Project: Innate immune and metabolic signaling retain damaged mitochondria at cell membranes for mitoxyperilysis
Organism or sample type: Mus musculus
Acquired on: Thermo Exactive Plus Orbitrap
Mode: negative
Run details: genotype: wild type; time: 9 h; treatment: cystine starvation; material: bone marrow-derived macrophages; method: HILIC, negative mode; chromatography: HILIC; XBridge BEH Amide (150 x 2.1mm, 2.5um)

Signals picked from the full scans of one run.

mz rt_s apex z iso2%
395.985 1033 2.1e5 - -
865.033 1033 1.9e5 - -
116.072 1033 8.3e4 - -
93.476 1033 6.0e4 - -
339.078 1035 9.5e5 - -
503.084 1035 5.8e5 - -
421.082 1035 5.7e5 - -
585.088 1035 4.9e5 - -
867.025 1035 4.2e5 1 -
140.974 1035 2.9e5 - -
857.001 1035 2.7e5 - -
483.045 1035 2.3e5 - -
319.039 1035 2.1e5 - -
691.190 1035 1.8e5 - -
644.008 1035 1.8e5 - -
253.130 1037 1.0e6 - -
74.024 1037 8.5e5 - -
161.057 1037 8.3e5 - -
856.083 1037 7.4e5 1 -
195.044 1037 7.2e5 - -
879.550 1037 6.9e5 - -
245.114 1037 6.2e5 - -
82.003 1037 4.4e5 - -
198.050 1037 4.2e5 - -
176.010 1037 4.0e5 - -
195.051 1037 3.8e5 - -
480.001 1037 3.7e5 - -
335.134 1037 3.2e5 - -
608.065 1037 3.1e5 - -
62.186 1037 2.9e5 - -
231.991 1037 2.6e5 - -
693.997 1037 1.5e5 - -
121.729 1037 6.5e4 - -
99.006 1040 3.4e5 - -
614.048 1040 2.5e5 - -
827.023 1040 2.2e5 - -
510.061 1040 2.1e5 - -
65.084 1040 1.7e5 - -
225.027 1040 1.1e5 - -
349.099 1040 8.5e4 - -
